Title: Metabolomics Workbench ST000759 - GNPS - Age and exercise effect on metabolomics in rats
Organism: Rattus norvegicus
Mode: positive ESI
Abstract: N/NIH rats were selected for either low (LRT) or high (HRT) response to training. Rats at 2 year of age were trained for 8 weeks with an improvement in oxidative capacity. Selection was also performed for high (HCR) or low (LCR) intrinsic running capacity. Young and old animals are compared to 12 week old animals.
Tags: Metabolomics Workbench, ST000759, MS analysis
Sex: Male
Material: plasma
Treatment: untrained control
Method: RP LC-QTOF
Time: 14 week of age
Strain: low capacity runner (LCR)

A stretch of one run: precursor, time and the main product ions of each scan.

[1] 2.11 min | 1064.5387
strong (>30%): 576.3260
medium (5-30%): 531.2729 1064.5356
weak (<5%): 533.3384 532.3322 534.3431 397.1988 88.1128 534.2819

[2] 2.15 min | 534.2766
strong (>30%): 433.1544 534.2783
medium (5-30%): 377.0908 489.2159 321.0309
weak (<5%): 244.9978 119.0849 120.0888 475.2755 147.0201 478.2110 414.1885

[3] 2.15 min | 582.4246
strong (>30%): 524.3716 184.0720
medium (5-30%): 582.4245
weak (<5%): 506.3566

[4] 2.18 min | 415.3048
strong (>30%): 295.1941
medium (5-30%): 355.2142 355.2505
weak (<5%): 313.2049 119.0853

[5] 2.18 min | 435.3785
strong (>30%): 435.3793
medium (5-30%): 59.0626 229.0037 378.0997
weak (<5%): 379.0934 377.1938 165.0300 183.0462 379.1107 323.0323 417.3335 352.1976 375.1885 322.0289 315.1613 245.9918 124.0352 399.3293

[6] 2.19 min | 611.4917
strong (>30%): 295.1940 551.4346 524.3702
medium (5-30%): 184.0724
weak (<5%): 355.2198 506.3614 553.2590 313.2048 576.4583 594.4719 569.4463 294.2705

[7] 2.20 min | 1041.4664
strong (>30%): 553.2540 1041.4652
medium (5-30%): 510.3522 511.3548 546.3499
weak (<5%): 518.3290 547.3618 511.2071 487.2820 511.4017

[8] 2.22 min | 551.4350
strong (>30%): 295.1940 534.2862 551.4340
medium (5-30%): 184.0726 119.0860 120.0892 185.0766
weak (<5%): 506.3558 507.3561 309.1320 237.1618 533.3860 238.1684 135.0783 133.0636 298.1328 294.2737 313.2052

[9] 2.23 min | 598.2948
strong (>30%): 598.2933 581.2411
weak (<5%): 538.2806 506.2910 581.2907 184.0701 459.2118 104.1062 511.3575 562.3270 538.2162 269.1419 258.0163 562.2796 562.3074 525.1739 478.3167 447.2212

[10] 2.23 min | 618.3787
strong (>30%): 618.3786
medium (5-30%): 88.1128
weak (<5%): 531.2752 558.4354 558.4568 616.4083

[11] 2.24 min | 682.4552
strong (>30%): 554.3339 682.4565 622.3417
medium (5-30%): 546.3514 605.1970 487.2767 104.1071
weak (<5%): 262.0804 562.3120 661.2179 620.2823 350.3244 506.2848 203.0076 333.3007 570.2927 151.1003 664.2740

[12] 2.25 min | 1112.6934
strong (>30%): 524.3708 1112.6960 582.4241
medium (5-30%): 856.5096 1069.7036 546.3455 1070.7180
weak (<5%): 855.5016 563.3276 547.3583 562.3234 856.5411 506.3697 546.3737 104.1084 487.2793 1054.6339 824.5671

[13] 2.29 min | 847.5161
strong (>30%): 546.3557 816.5184 817.5117 487.2790
medium (5-30%): 524.3698 104.1067 817.5626 525.3737 829.5276 525.3638 547.3737 625.3127 488.2748 816.0117 488.3036
weak (<5%): 548.3584 547.3534 546.3946

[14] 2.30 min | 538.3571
strong (>30%): 538.3594 530.3771 184.0734 487.2775
medium (5-30%): 377.0912 520.3748 471.3126 378.0942 104.1079 341.3087 378.1110 471.2972 506.3477 482.1283 198.0883 427.3008 321.0136
weak (<5%): 524.3616

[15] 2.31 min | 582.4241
strong (>30%): 524.3701
medium (5-30%): 582.4241 184.0730 506.3600
weak (<5%): 104.1073

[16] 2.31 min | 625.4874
strong (>30%): 524.3708
medium (5-30%): 625.4929 184.0733 526.3736
weak (<5%): 506.3579 525.3760 565.3292 104.1065 487.2758 546.3480 541.2130 522.7048 563.3303

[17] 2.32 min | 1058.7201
strong (>30%): 1058.7202 1047.7379
medium (5-30%): 524.3709
weak (<5%): 546.3529 797.0361 487.2823 506.3607 627.4694 525.3768

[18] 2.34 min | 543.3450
strong (>30%): 543.3467
medium (5-30%): 506.3609 104.1080 513.8068
weak (<5%): 459.2192 341.3044 506.2960 447.2212 162.9465 503.2491 240.0968 504.7993 323.2272 316.9494 447.2834 541.6207 184.0737 364.1866

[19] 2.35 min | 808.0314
strong (>30%): 546.3525
medium (5-30%): 808.0343 487.2780
weak (<5%): 104.1080 547.3541

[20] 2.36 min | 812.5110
strong (>30%): 812.5115
medium (5-30%): 524.3717 506.3631
weak (<5%): 530.3784 546.3521 184.0717 657.2574 104.1070 577.2903 809.9449 417.0108 713.2883 525.3633 809.9067 760.3503 701.2867

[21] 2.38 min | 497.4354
strong (>30%): 283.1752 284.1786 480.3971
medium (5-30%): 133.0854 89.0601 177.1118 134.0890 184.0728 178.1146
weak (<5%): 195.1223 479.3365 239.1495 90.0632 240.1526 185.0768 495.8402 104.1069 196.1255

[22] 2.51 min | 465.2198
strong (>30%): 235.1485 331.1443 237.1630 220.1242
medium (5-30%): 465.2146 313.1366 223.1467 225.0658 119.0835 299.1326 195.1279 281.1080 197.0749 221.1335 299.1131 448.3378 447.3551
weak (<5%): 222.1417

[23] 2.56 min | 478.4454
strong (>30%): 478.4500 88.1133
weak (<5%): 443.3531 346.3136 461.3446

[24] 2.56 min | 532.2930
strong (>30%): 119.0863 120.0895
medium (5-30%): 133.0657 398.2043 263.1273 264.1317 412.1849 307.1182 134.0688 411.1804 397.2038 308.1236
weak (<5%): 236.1523 235.1481 135.0816 244.1050 117.0690 243.1040

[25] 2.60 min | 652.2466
strong (>30%): 635.2854
medium (5-30%): 579.2317 184.0734
weak (<5%): 637.3073 592.0927 592.3228 643.3058 570.2490 553.3651 305.1011

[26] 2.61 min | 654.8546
strong (>30%): 637.3036 581.2416 638.3087
medium (5-30%): 525.1786 582.2459
weak (<5%): 337.0223 393.0854 526.1827 469.1163

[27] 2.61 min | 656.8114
strong (>30%): 639.3109 637.3041 583.2485 581.2401 656.8068
medium (5-30%): 654.3292 582.2453 527.1886 525.1787 640.3129
weak (<5%): 638.3038 526.1813 648.2977 337.0243 393.0886 338.0254 339.0305 395.0863

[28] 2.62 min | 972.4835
strong (>30%): 637.3029 654.3304
medium (5-30%): 972.4782 581.2413
weak (<5%): 525.1792 638.3094

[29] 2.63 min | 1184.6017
strong (>30%): 531.2728 1184.5977
medium (5-30%): 548.3001 637.3046 397.1999
weak (<5%): 411.1794 654.3362 119.0856 307.1162 263.1281 133.0642

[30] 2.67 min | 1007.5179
strong (>30%): 637.3039 724.4078 1007.5226
medium (5-30%): 947.5165 369.2983 370.3026 654.3333 581.2429 371.3043 88.1129
weak (<5%): 659.2892 736.2721 525.1796 737.2832 682.3660 719.2325 638.3156 945.5015

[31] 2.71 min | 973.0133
strong (>30%): 637.3054 638.3083 654.3345
medium (5-30%): 655.3317 581.2410 582.2521
weak (<5%): 525.1800 582.2288 659.2847 675.2480

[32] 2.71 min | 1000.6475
strong (>30%): 364.3416 1000.6345 347.3143 151.0959
medium (5-30%): 637.3127
weak (<5%): 659.2877 654.3361 940.5649 894.5389 659.2689 104.1072 969.7575 89.0593

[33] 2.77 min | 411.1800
strong (>30%): 133.0645 88.1139
medium (5-30%): 329.0122 277.1082 59.0639 127.0864 243.0945 184.9456 328.1973
weak (<5%): 151.0679

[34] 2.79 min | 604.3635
strong (>30%): 604.3628
medium (5-30%): 74.0975 531.2772 546.3521
weak (<5%): 397.2042 119.0841 88.1108 263.1293 279.1254 243.0967

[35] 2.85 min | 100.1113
strong (>30%): 55.0570 100.1133 83.0871
weak (<5%): 53.0417 58.0695 55.0805

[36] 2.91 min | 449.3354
strong (>30%): 449.3398 59.0624
medium (5-30%): 59.0735 366.1630 431.3548 194.9655
weak (<5%): 89.1161 88.1123 388.9995 389.2501

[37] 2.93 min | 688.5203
strong (>30%): 688.5217
medium (5-30%): 503.3053
weak (<5%): 184.0729 133.0839 554.2579 177.1104 671.5018 628.3342 615.2745 309.1975 459.2783 415.2274 89.0625 629.3486 566.7367 671.5366 143.1495 459.2971

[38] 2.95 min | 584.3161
strong (>30%): 584.3141 539.2590
medium (5-30%): 159.0789 483.1877 231.0777 371.2260
weak (<5%): 497.2796 175.0137 219.1753 253.1212 351.1944 567.4457 464.3027 107.0484 549.3816 539.2184 566.4369 502.1905

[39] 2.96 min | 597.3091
strong (>30%): 597.3110
medium (5-30%): 537.2823 455.1327 404.3606 403.2074 59.0622 403.3565
weak (<5%): 219.1739 269.1375 580.3713 562.5061 562.3786 580.3949 123.0445 526.3550 579.4911 165.0895 544.4843

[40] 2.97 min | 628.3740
strong (>30%): 628.3756 219.1741 220.1783
medium (5-30%): 546.3506 568.1917 88.1127 465.2323 487.2783 439.2004 524.1709
weak (<5%): 97.0745 373.1055 89.1170 203.1421 415.2428 508.1504 611.3475 531.2899

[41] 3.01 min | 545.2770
strong (>30%): 435.1693 545.2797 229.0014
medium (5-30%): 183.0408 379.1087
weak (<5%): 165.0318 144.9435

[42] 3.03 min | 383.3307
strong (>30%): 323.2255 383.3302
weak (<5%): 341.2397 100.1128 157.0986 309.2058 88.1138 309.2212 239.1778 324.2391

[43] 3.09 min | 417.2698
strong (>30%): 417.2735
medium (5-30%): 381.2955
weak (<5%): 400.3563 353.3180 399.3175 329.2505 353.3357 361.1039 381.3123 399.3331 119.0913 181.0917 400.2563 363.3040 211.0912 297.3022 291.1336 287.2022

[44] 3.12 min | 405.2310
strong (>30%): 345.2166 345.3087
medium (5-30%): 327.3008 89.0594 327.9559 323.2202 301.2893 149.0220
weak (<5%): 59.0633 364.2409 342.3306

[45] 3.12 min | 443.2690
strong (>30%): 323.2262
medium (5-30%): 443.2670 383.2473 309.2100
weak (<5%): 341.2363

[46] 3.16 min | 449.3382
strong (>30%): 367.2806 449.3381 59.0621
medium (5-30%): 389.2640 243.0205 104.9935
weak (<5%): 117.0091 361.0939 147.0236 389.2230 315.2159 315.2323 414.3378 417.1454 83.0507 431.2801 389.3240 149.0370

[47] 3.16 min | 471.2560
strong (>30%): 471.2571
medium (5-30%): 436.2913 328.2933
weak (<5%): 454.3026 327.2906 323.2273 413.2681 454.2827 456.3058 418.3817

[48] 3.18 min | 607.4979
strong (>30%): 323.2254 607.4985
weak (<5%): 341.2362

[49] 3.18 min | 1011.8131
strong (>30%): 1011.8099 667.5180
medium (5-30%): 727.5322
weak (<5%): 309.2107 635.4944 653.4999 383.2469 401.2576 951.6903

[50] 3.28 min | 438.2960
strong (>30%): 421.2711 169.0266 438.2949
medium (5-30%): 239.1487 421.3524 112.9979
weak (<5%): 393.2906 133.0812 89.0587 88.1146 149.0230 402.3301 351.2296 195.1311 420.3415 151.0286 303.1130 272.0072

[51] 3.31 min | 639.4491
strong (>30%): 552.4026 583.2850
medium (5-30%): 59.0624 579.2879 355.1896 354.1864 534.4027 579.2039 622.3123 355.2511 493.2617
weak (<5%): 583.2625 582.3043 579.2362 88.1124 184.0701 356.3147 339.0385

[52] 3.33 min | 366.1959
strong (>30%): 279.0931 88.1131 366.2009
medium (5-30%): 201.0463 282.1785 349.2928 306.2812 223.1140 181.0618
weak (<5%): 283.1801 279.1156 306.2452 348.2387 84.0823 349.2628 279.1826 324.2042 306.1391

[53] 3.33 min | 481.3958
strong (>30%): 481.3980 88.1116 421.2127 421.2636
medium (5-30%): 89.1144 463.3803 323.2335 309.3335 169.0305 446.3751 445.4081 423.2080 420.9773 267.1844 464.3736 400.3692 59.0634 377.1821

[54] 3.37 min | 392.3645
strong (>30%): 149.0227 150.0262
medium (5-30%): 167.0331 280.1626 168.0363
weak (<5%): 71.0863 279.1588 113.1324 262.1499 57.0716 121.0272 114.1351 261.1489

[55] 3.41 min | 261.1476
strong (>30%): 140.0023 98.9741 159.0316 160.0339 201.0949 141.0381 244.1287 200.0675 177.0531
medium (5-30%): 201.0049 159.9947 99.9760 96.9578 201.0179 159.9670 158.9884 140.9648 139.0026

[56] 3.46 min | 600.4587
strong (>30%): 600.4565
medium (5-30%): 177.0907 415.2488 541.3215
weak (<5%): 133.0865 133.0652 89.0609 265.1591 221.1392 540.2629 583.4527 104.1114 309.1709 598.4897 583.4758

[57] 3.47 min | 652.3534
strong (>30%): 652.3500
medium (5-30%): 88.1124
weak (<5%): 367.2734 635.3163 261.1086 368.2714 262.1160 592.2478 635.3754 592.2003 590.2270

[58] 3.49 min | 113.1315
strong (>30%): 95.0650 67.0347 71.0147 96.0834 95.0843 81.0615

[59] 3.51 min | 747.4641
strong (>30%): 618.3174 747.4603 506.1886 562.2555 674.3812
medium (5-30%): 730.4413 177.0892 414.2739 276.1028
weak (<5%): 184.0710 438.1981 413.2642 600.2955 400.1422 544.2347 163.1125 357.2005 618.3665

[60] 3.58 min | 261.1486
strong (>30%): 98.9757 141.0405 201.0230 177.0609 201.0565
medium (5-30%): 159.0367 139.0025 141.0084 140.0025 158.9944 159.0267 99.9803 160.0349 144.9264 140.9684 54.9891 159.0101 200.9721

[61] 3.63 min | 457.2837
strong (>30%): 323.2260 457.2840 397.2916 337.2402
medium (5-30%): 285.1694 173.0427
weak (<5%): 341.2328 401.2208 155.0303 88.1136 367.2519 338.2404 102.1268

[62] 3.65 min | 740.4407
strong (>30%): 740.4381 382.3000 381.2962
medium (5-30%): 88.1123 414.2697 413.2659
weak (<5%): 620.3583 680.3812 653.3545 723.3772 369.1797 655.3181 738.0642 699.2530 680.5594 699.2231 599.2657 302.1549

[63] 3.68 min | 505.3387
strong (>30%): 505.3406
medium (5-30%): 447.3776 59.0622 115.0901 445.2734 133.0648
weak (<5%): 88.1158 149.0220 57.0711

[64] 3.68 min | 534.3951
strong (>30%): 534.3910 88.1128
medium (5-30%): 419.1565
weak (<5%): 517.2310 403.1207 397.0453 474.2644 427.0919 143.1138 102.1261 517.2791 474.3152 439.1385 143.1243 144.1248 418.1486 232.0108

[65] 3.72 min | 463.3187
strong (>30%): 169.0262 421.2722 463.3215 403.2845
medium (5-30%): 446.3826 445.3455 381.2939 446.1220 421.3039 197.0937 342.0283 325.9875 113.0045 123.0766 446.3528 337.1917 112.9956
weak (<5%): 126.0205

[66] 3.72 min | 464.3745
strong (>30%): 464.3755 74.0978
medium (5-30%): 423.3226 447.2878 165.0914 447.3155 171.1410
weak (<5%): 88.1122 447.3670 149.0244 447.3900 446.3617 429.0906 429.3860 170.0332 124.9975 447.4165 363.1944

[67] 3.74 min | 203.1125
strong (>30%): 82.9978 101.0082 143.0554 102.0906
medium (5-30%): 203.1134 143.0329 161.0916 143.0684 102.1258 170.1055
weak (<5%): 102.1320 161.0696

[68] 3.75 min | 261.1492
strong (>30%): 98.9743 140.0036 160.0279 159.0331 159.9999 141.0036 141.0371 226.1423
medium (5-30%): 201.0631 99.9794 216.1198 201.0120 201.0380 160.0386 82.9960 141.0547 59.0645

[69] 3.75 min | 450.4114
strong (>30%): 59.0624 347.3178
medium (5-30%): 450.4103 60.0832 391.2826 433.3954 60.0640 151.0933 149.0205
weak (<5%): 167.0332 88.1122 341.0477 133.0833 433.3616 89.0602 102.1255

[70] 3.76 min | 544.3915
strong (>30%): 544.3853
medium (5-30%): 88.1124 184.0693 485.3622
weak (<5%): 154.1219 227.0782 104.1053 166.0915 154.0954 135.0821 133.0654 526.3230 509.3299

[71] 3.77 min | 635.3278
strong (>30%): 635.3242
medium (5-30%): 579.2581 523.1978 467.1317 241.1945
weak (<5%): 279.1154 219.1743 579.2868 163.1123 361.0941 250.1777 215.1419 361.1144 223.0504 271.2048 548.2911 292.2368 147.0760

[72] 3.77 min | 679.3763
strong (>30%): 679.3713
medium (5-30%): 619.3530 559.3307 275.0069 214.9834 531.3231 443.3188
weak (<5%): 503.3330 539.3322 186.9887 619.1743 521.3398 531.3378 413.2669 443.3365 527.3313 194.9983 619.2922

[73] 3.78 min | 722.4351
strong (>30%): 413.2650 705.5025 88.1124
medium (5-30%): 413.2456 705.2926 391.2999 705.2049 662.3376 662.3182 662.3654 662.3908
weak (<5%): 705.2214 149.0580 570.2903 386.8413 88.0773 256.9715

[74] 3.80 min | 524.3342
strong (>30%): 184.0728 357.2419 506.3613
medium (5-30%): 104.1072 133.0648 471.4190 507.3144 341.3047 507.4509 383.3429
weak (<5%): 447.2805 133.0961
